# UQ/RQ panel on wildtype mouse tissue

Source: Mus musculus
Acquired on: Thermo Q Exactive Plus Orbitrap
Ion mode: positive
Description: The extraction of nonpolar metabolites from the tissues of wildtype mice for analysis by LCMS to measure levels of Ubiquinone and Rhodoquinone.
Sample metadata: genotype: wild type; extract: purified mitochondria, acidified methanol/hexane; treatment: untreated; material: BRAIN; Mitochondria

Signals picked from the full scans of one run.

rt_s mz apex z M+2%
137 789.544 8.6e4 - -
137 830.576 7.2e4 - -
137 912.586 5.3e4 - -
137 852.499 4.9e4 - -
137 805.589 4.7e4 - -
138 814.695 1.1e5 - -
138 818.583 3.9e4 - -
138 862.548 3.8e4 - -
138 821.591 4.7e4 - -
138 928.612 6.3e4 - -
138 892.465 4.8e4 - -
138 907.513 3.7e4 - -
138 728.828 4.3e4 - -
139 822.533 4.3e4 - -
139 903.597 5.8e4 - -
139 818.568 4.5e4 - -
139 748.511 1.0e5 - -
139 821.595 6.1e4 - -
139 852.491 5.1e4 - -
140 877.564 7.8e4 - -
140 821.605 5.2e4 - -
140 863.557 3.8e4 - -
140 925.511 6.1e4 - -
140 805.574 4.6e4 - -
140 788.542 1.7e5 - -
140 862.536 4.9e4 - -
141 911.560 7.5e4 - -
141 861.515 4.1e4 - -
141 805.581 5.9e4 - -
141 844.520 5.5e4 - -
141 928.583 5.1e4 1 -
141 620.437 3.9e4 - -
141 862.544 4.8e4 - -
141 740.530 7.4e4 - -
141 802.570 6.7e4 - -
141 854.560 3.7e4 - -
141 759.223 7.3e4 - -
142 664.459 5.5e4 - -
142 878.531 4.1e4 - -
142 789.545 9.5e4 - -
142 821.602 5.8e4 - -
142 907.500 3.9e4 - -
142 907.608 3.8e4 - -
142 684.202 1.2e5 - -
143 907.518 4.3e4 - -
143 773.575 4.0e4 - -
143 742.536 3.7e4 - -
143 878.519 4.8e4 - -
143 926.518 4.7e4 - -
143 728.828 3.8e4 - -
143 844.531 6.2e4 - -
143 852.495 5.1e4 - -
144 892.459 5.1e4 - -
144 817.548 4.1e4 - -
145 892.460 5.1e4 - -
145 862.532 4.9e4 - -
145 822.537 3.8e4 - -
145 758.224 1.0e5 - -
145 740.523 7.5e4 - -
145 907.597 4.6e4 - -
145 765.525 5.2e4 - -
145 912.586 5.4e4 - -
146 863.550 4.1e4 - -
146 600.510 6.0e4 - -
146 821.591 5.3e4 - -
146 896.477 3.8e4 1 -
146 903.594 6.7e4 - -
147 860.506 1.4e5 - -
147 845.529 3.7e4 - -
147 907.517 4.8e4 - -
147 854.578 5.3e4 - -
147 822.540 4.5e4 - -
147 630.548 8.6e4 - -
147 861.516 4.4e4 - -
147 788.542 1.8e5 - -
147 850.513 3.8e4 - -
147 862.542 4.0e4 - -
148 802.567 7.2e4 - -
148 818.563 3.8e4 - -
148 862.530 4.8e4 - -
148 864.530 3.7e4 - -
148 772.581 1.5e5 - -
148 928.583 4.7e4 - -
149 892.460 5.6e4 - -
149 818.575 3.8e4 - -
150 821.601 5.3e4 - -
150 765.525 5.3e4 - -
150 818.561 4.4e4 - -
150 789.545 1.1e5 - -
151 764.506 9.3e4 - -
151 630.191 1.2e5 1 -
151 892.475 6.3e4 - -
151 878.537 4.3e4 - -
151 912.564 3.9e4 - -
151 822.527 5.2e4 - -
152 748.532 1.0e5 - -
152 928.612 5.2e4 - -
152 896.480 3.7e4 - -
153 773.573 4.0e4 - -
153 844.527 6.9e4 - -
153 907.514 5.5e4 - -
153 891.452 6.5e4 - -
153 862.540 5.9e4 - -
153 752.839 3.7e4 - -
153 844.535 6.7e4 - -
153 805.577 5.3e4 - -
154 764.524 6.6e4 - -
154 741.529 3.9e4 - -
154 912.563 4.8e4 - -
154 852.500 4.7e4 1 -
154 908.516 3.7e4 - -
155 832.257 4.1e4 - -
155 863.549 3.9e4 1 -
155 882.596 7.6e4 1 -
155 878.540 3.8e4 - -
155 892.460 6.6e4 - -
156 890.442 1.1e5 - -
156 821.601 6.0e4 - -
156 903.572 5.4e4 - -
157 813.545 1.8e5 - -
157 892.469 5.8e4 - -
157 818.564 4.9e4 - -
157 773.572 4.4e4 - -
157 814.541 1.4e5 - -
157 764.524 1.0e5 - -
157 925.506 5.3e4 - -
157 923.724 4.0e4 - -
158 814.670 1.2e5 - -
158 802.565 7.4e4 - -
158 861.513 4.8e4 - -
158 832.242 4.6e4 - -
158 822.543 5.6e4 - -
158 773.551 4.5e4 - -
158 813.524 1.7e5 - -
158 635.540 6.2e4 - -
158 927.758 1.1e5 - -
158 836.283 6.7e4 - -
158 894.478 4.5e4 - -
158 941.482 4.1e4 - -
158 950.755 4.0e4 - -
158 883.596 4.8e4 - -
158 813.677 1.8e5 - -
158 860.621 7.9e4 1 -
158 845.527 6.4e4 - -
158 818.559 6.0e4 - -
158 883.617 5.8e4 - -
159 892.481 5.3e4 - -
159 928.585 4.8e4 - -
159 842.561 4.1e4 - -
159 738.576 4.0e4 - -
159 749.534 5.6e4 - -
159 907.515 5.3e4 - -
159 912.562 4.6e4 - -
159 619.500 8.6e4 - -
159 748.603 7.0e4 - -
159 846.531 4.4e4 - -
159 789.621 1.9e5 - -
159 814.517 1.6e5 - -
159 928.765 4.3e4 - -
159 844.528 1.3e5 - -
159 924.739 4.1e4 - -
159 814.541 1.5e5 - -
159 884.742 4.4e4 - -
159 850.546 3.9e4 - -
159 822.539 5.2e4 - -
159 824.613 4.5e4 - -
160 740.524 7.7e4 - -
160 734.842 6.0e4 - -
160 890.472 9.3e4 - -
160 922.719 7.5e4 - -
160 821.601 5.9e4 - -
160 861.629 4.2e4 - -
160 952.772 3.9e4 - -
160 623.502 5.2e4 - -
160 742.543 4.4e4 - -
160 741.523 4.4e4 - -
160 861.510 3.7e4 - -
160 805.563 1.1e5 - -
160 801.553 8.2e4 - -
160 891.454 6.9e4 - -
160 606.552 5.5e4 - -
160 877.559 7.1e4 - -
160 803.565 3.9e4 - -
160 721.565 7.7e4 - -
160 872.544 4.4e4 - -
161 748.604 6.3e4 - -
161 891.472 5.1e4 - -
161 912.563 3.9e4 - -
161 911.558 6.4e4 - -
161 817.551 3.9e4 - -
161 772.579 1.5e5 - -
161 820.595 1.1e5 - -
161 789.549 9.8e4 - -
162 821.588 5.8e4 - -
162 834.254 4.7e4 - -
162 600.512 5.8e4 - -
162 610.183 5.0e4 - -
162 813.547 1.8e5 - -
162 789.646 1.6e5 - -
162 862.529 4.9e4 - -
162 836.415 7.1e4 - -
162 896.489 4.2e4 - -
163 813.526 1.7e5 - -
163 822.543 4.6e4 - -
163 686.201 7.7e4 - -
163 764.620 3.7e4 - -
163 813.700 1.7e5 - -
163 908.514 5.2e4 - -
163 878.519 4.3e4 - -
163 831.553 4.1e4 - -
163 861.520 4.1e4 - -
163 882.623 6.9e4 - -
163 824.610 3.7e4 - -
164 892.478 5.5e4 - -
164 862.541 6.1e4 - -
164 773.557 4.1e4 - -
164 882.597 6.5e4 - -
164 912.562 4.7e4 - -
164 600.508 5.6e4 - -
164 817.550 3.7e4 - -
164 765.530 5.7e4 - -
165 878.534 4.6e4 - -
165 892.462 6.0e4 - -
165 896.481 4.4e4 - -
165 813.544 1.8e5 - -
165 653.542 1.6e5 - -
165 852.504 4.2e4 - -
165 734.842 4.9e4 - -
165 908.514 3.9e4 - -
165 929.593 3.7e4 - -
166 813.527 1.7e5 - -
166 600.509 6.3e4 - -
166 907.515 6.7e4 - -
166 842.557 3.8e4 - -
166 906.483 5.0e4 - -
166 876.562 1.5e5 - -
167 685.204 8.4e4 - -
167 906.600 1.2e5 - -
167 836.211 7.0e4 - -
167 654.548 4.8e4 - -
167 813.679 1.6e5 - -
167 773.573 4.3e4 - -
167 861.508 4.9e4 - -
167 878.518 4.5e4 - -
167 868.525 3.9e4 - -
167 878.530 4.6e4 - -
168 903.592 7.3e4 - -
168 892.478 4.8e4 - -
168 813.701 1.6e5 - -
168 822.545 5.5e4 - -
168 824.612 3.9e4 - -
168 862.546 5.7e4 - -
168 814.521 1.6e5 - -
168 832.260 5.6e4 - -
168 893.457 5.1e4 - -
169 836.212 6.8e4 - -
169 912.589 5.2e4 - -
169 822.529 4.7e4 - -
169 831.557 4.1e4 - -
169 861.519 4.0e4 - -
169 813.680 1.7e5 - -
170 821.588 4.6e4 - -
170 861.506 4.2e4 - -
170 891.452 7.6e4 - -
170 836.415 8.2e4 - -
170 806.253 7.1e4 - -
170 813.702 1.4e5 - -
170 818.560 5.6e4 - -
170 862.531 5.1e4 - -
170 861.515 4.5e4 - -
171 912.562 4.8e4 - -
171 860.531 1.5e5 - -
171 773.554 3.7e4 - -
171 824.615 3.9e4 - -
171 802.560 7.0e4 - -
171 925.512 6.0e4 - -
171 862.544 5.8e4 - -
171 814.542 1.3e5 - -
171 842.572 3.9e4 - -
172 721.565 7.2e4 - -
172 734.842 6.1e4 - -
172 903.568 5.7e4 - -
172 906.627 1.3e5 - -
172 860.529 1.3e5 - -
172 890.474 9.5e4 - -
172 896.484 4.3e4 - -
172 848.545 3.7e4 - -
172 882.599 7.2e4 - -
172 604.535 7.0e4 - -
172 952.772 4.1e4 - -
173 748.603 6.0e4 - -
173 821.587 5.0e4 - -
173 818.558 6.6e4 - -
173 860.618 5.9e4 - -
173 824.620 3.8e4 - -
173 892.482 5.6e4 - -
173 872.548 3.9e4 - -
173 789.547 1.2e5 - -
173 818.567 7.2e4 - -
173 845.529 6.5e4 - -
173 884.741 4.0e4 - -
174 922.723 5.5e4 - -
174 773.551 4.4e4 - -
174 861.506 3.7e4 - -
174 861.622 4.0e4 - -
174 831.571 7.6e4 - -
174 748.612 6.2e4 - -
174 759.589 1.8e5 - -
174 832.246 4.4e4 - -
174 740.524 6.9e4 - -
174 907.506 4.7e4 - -
174 822.542 4.8e4 - -
175 806.254 7.9e4 - -
175 600.514 5.5e4 - -
175 852.510 4.1e4 - -
175 836.415 8.6e4 - -
175 759.597 1.6e5 - -
175 906.599 1.1e5 - -
175 878.538 4.4e4 - -
175 862.535 6.8e4 - -
175 773.549 4.1e4 - -
175 906.630 1.1e5 - -
175 818.569 6.4e4 - -
176 892.463 6.5e4 - -
176 818.559 6.3e4 - -
176 764.612 4.0e4 - -
176 896.484 4.0e4 1 -
176 861.631 3.7e4 - -
176 848.544 4.2e4 - -
176 908.522 3.7e4 - -
176 852.502 4.3e4 - -
177 883.599 3.8e4 - -
177 890.445 1.2e5 - -
177 747.593 1.1e5 - -
178 910.544 8.9e4 - -
178 892.459 7.0e4 - -
178 897.495 3.8e4 - -
178 892.476 6.3e4 - -
178 734.841 5.6e4 - -
178 802.562 5.5e4 - -
178 878.537 4.9e4 - -
178 942.475 3.7e4 - -
178 906.602 1.2e5 - -
178 832.263 4.5e4 - -
178 813.702 1.5e5 - -
178 844.530 9.2e4 - -
178 749.519 7.7e4 - -
178 734.780 4.2e4 - -
178 759.595 1.6e5 - -
178 772.580 1.4e5 - -
178 903.592 7.6e4 - -
178 600.511 6.8e4 - -
178 862.535 6.1e4 - -
178 845.530 5.8e4 - -
179 907.514 6.4e4 - -
179 748.603 4.0e4 - -
179 836.212 7.3e4 - -
179 893.468 5.7e4 - -
179 861.519 4.3e4 - -
179 941.483 4.1e4 - -
179 863.547 4.6e4 - -
179 928.585 4.1e4 - -
180 881.503 1.0e5 - -
180 861.506 4.3e4 - -
180 868.523 4.0e4 - -
181 708.543 3.9e4 - -
182 836.283 6.3e4 - -
182 832.261 4.9e4 - -
183 925.511 5.9e4 1 -
185 819.562 3.9e4 - -
187 892.457 6.1e4 - -
187 708.535 3.9e4 - -
187 883.519 3.9e4 - -
188 832.263 6.1e4 - -
189 875.496 9.9e4 - -
189 906.485 6.1e4 - -
190 860.507 1.7e5 - -
191 819.561 4.2e4 - -
191 912.584 4.9e4 - -
191 832.245 4.1e4 - -
192 842.563 4.8e4 - -
192 882.496 4.5e4 - -
192 864.554 3.8e4 - -
192 861.509 5.5e4 - -
192 850.527 4.9e4 - -
192 764.617 3.9e4 - -
194 844.531 8.9e4 - -
194 908.519 4.2e4 - -
194 910.544 8.4e4 - -
194 721.568 5.4e4 - -
195 821.587 5.3e4 - -
195 897.495 3.9e4 - -
196 878.536 5.0e4 - -
196 738.571 3.8e4 - -
197 908.506 4.6e4 - -
198 708.547 5.0e4 - -
198 799.562 8.3e4 - -
198 893.457 5.2e4 - -
198 848.546 4.7e4 - -
198 870.541 4.1e4 - -
